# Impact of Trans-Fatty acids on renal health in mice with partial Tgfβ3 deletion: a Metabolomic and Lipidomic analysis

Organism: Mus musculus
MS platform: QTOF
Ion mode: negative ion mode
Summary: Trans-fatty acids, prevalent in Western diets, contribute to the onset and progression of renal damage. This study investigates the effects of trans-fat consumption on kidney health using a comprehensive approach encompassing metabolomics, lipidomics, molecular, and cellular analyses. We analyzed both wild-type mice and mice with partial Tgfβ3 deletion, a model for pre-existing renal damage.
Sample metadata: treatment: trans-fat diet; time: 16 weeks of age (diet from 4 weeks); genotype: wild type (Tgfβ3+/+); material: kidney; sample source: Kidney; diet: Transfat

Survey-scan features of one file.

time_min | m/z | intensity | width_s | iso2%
28.73 | 473.838 | 1.0e3 | 33 | -
28.74 | 741.081 | 1.1e3 | 154 | -
28.76 | 366.906 | 2.9e3 | 703 | -
28.76 | 105.932 | 1.4e3 | 31 | -
28.76 | 195.947 | 1.3e3 | 39 | -
28.76 | 328.842 | 1.2e3 | 42 | -
28.76 | 233.945 | 1.1e3 | 10 | -
28.76 | 454.850 | 1.0e3 | 72 | -
28.78 | 202.937 | 2.3e3 | 81 | -
28.78 | 200.987 | 1.2e3 | 63 | -
28.79 | 272.979 | 1.3e3 | 59 | -
28.79 | 221.025 | 1.1e3 | 11 | -
28.81 | 692.958 | 1.3e3 | 49 | -
28.81 | 408.844 | 1.1e3 | 39 | -
28.81 | 164.837 | 1.1e3 | 6 | -
28.81 | 828.095 | 1.1e3 | 30 | -
28.83 | 89.924 | 1.2e3 | 31 | -
28.83 | 297.828 | 1.1e3 | 15 | -
28.83 | 292.889 | 1.1e3 | 7 | -
28.84 | 219.951 | 1.8e3 | 10 | -
28.84 | 310.860 | 1.4e3 | 213 | -
28.84 | 206.942 | 1.2e3 | 20 | -
28.84 | 175.874 | 1.0e3 | 25 | -
28.84 | 119.932 | 1.0e3 | 27 | -
28.86 | 352.924 | 1.2e3 | 30 | -
28.86 | 323.893 | 1.2e3 | 17 | -
28.86 | 148.956 | 1.0e3 | 16 | -
28.86 | 236.928 | 1.0e3 | 10 | -
28.88 | 169.928 | 1.2e3 | 12 | -
28.88 | 670.773 | 1.1e3 | 50 | -
28.89 | 404.853 | 1.6e3 | 56 | -
28.89 | 231.989 | 1.4e3 | 83 | -
28.89 | 128.933 | 1.1e3 | 17 | -
28.91 | 116.986 | 1.4e3 | 91 | -
28.91 | 89.918 | 1.2e3 | 5 | -
28.93 | 188.947 | 1.6e3 | 23 | -
28.93 | 120.991 | 1.1e3 | 15 | -
28.94 | 800.955 | 1.2e3 | 124 | -
28.94 | 203.940 | 1.1e3 | 13 | -
28.94 | 484.817 | 1.1e3 | 11 | -
28.94 | 278.904 | 1.1e3 | 23 | -
28.94 | 614.764 | 1.1e3 | 9 | -
28.94 | 329.959 | 1.0e3 | 6 | -
28.96 | 500.786 | 1.1e3 | 42 | -
28.98 | 602.790 | 1.4e3 | 266 | -
28.98 | 328.874 | 1.1e3 | 19 | -
28.98 | 554.788 | 1.1e3 | 19 | -
29.01 | 624.759 | 1.1e3 | 20 | -
29.01 | 126.936 | 1.1e3 | 53 | -
29.01 | 219.873 | 1.0e3 | 18 | -
29.02 | 205.984 | 1.5e3 | 35 | -
29.02 | 260.918 | 1.4e3 | 7 | -
29.02 | 239.947 | 1.3e3 | 20 | -
29.02 | 330.895 | 1.1e3 | 24 | -
29.02 | 280.894 | 1.0e3 | 9 | -
29.04 | 72.939 | 1.0e3 | 7 | -
29.04 | 148.956 | 1.0e3 | 4 | -
29.06 | 303.883 | 1.4e3 | 62 | -
29.06 | 105.932 | 1.4e3 | 15 | -
29.06 | 544.817 | 1.0e3 | 9 | -
29.07 | 404.857 | 1.3e3 | 9 | -
29.07 | 352.924 | 1.2e3 | 36 | -
29.09 | 488.830 | 1.5e3 | 94 | -
29.09 | 386.983 | 1.2e3 | 61 | -
29.09 | 223.949 | 1.1e3 | 9 | -
29.11 | 89.924 | 1.2e3 | 16 | -
29.11 | 206.942 | 1.1e3 | 14 | -
29.11 | 104.996 | 1.0e3 | 7 | -
29.12 | 276.898 | 1.4e3 | 19 | -
29.12 | 321.941 | 1.1e3 | 33 | -
29.14 | 484.810 | 1.3e3 | 19 | -
29.14 | 426.891 | 1.1e3 | 12 | -
29.14 | 441.816 | 1.1e3 | 50 | -
29.14 | 221.025 | 1.1e3 | 11 | -
29.14 | 312.172 | 1.0e3 | 25 | -
29.16 | 188.947 | 1.9e3 | 9 | -
29.16 | 351.906 | 1.1e3 | 37 | -
29.16 | 148.946 | 1.1e3 | 8 | -
29.17 | 323.891 | 1.1e3 | 9 | -
29.19 | 164.837 | 1.2e3 | 20 | -
29.19 | 255.940 | 1.2e3 | 27 | -
29.19 | 608.038 | 1.1e3 | 29 | -
29.21 | 194.898 | 1.5e3 | 174 | -
29.21 | 246.933 | 1.1e3 | 43 | -
29.21 | 484.817 | 1.1e3 | 11 | -
29.21 | 742.956 | 1.0e3 | 18 | -
29.22 | 144.958 | 2.2e3 | 66 | -
29.22 | 119.931 | 1.2e3 | 17 | -
29.24 | 538.807 | 1.2e3 | 96 | -
29.24 | 624.767 | 1.0e3 | 11 | -
29.26 | 294.880 | 1.6e3 | 25 | -
29.26 | 520.777 | 1.0e3 | 31 | -
29.27 | 278.900 | 1.2e3 | 18 | -
29.27 | 954.104 | 1.2e3 | 40 | -
29.27 | 106.926 | 1.1e3 | 23 | -
29.29 | 305.915 | 1.3e3 | 10 | -
29.31 | 148.955 | 1.0e3 | 14 | -
29.32 | 257.921 | 1.6e3 | 152 | -
29.32 | 890.115 | 1.0e3 | 17 | -
29.34 | 166.923 | 1.2e3 | 9 | -
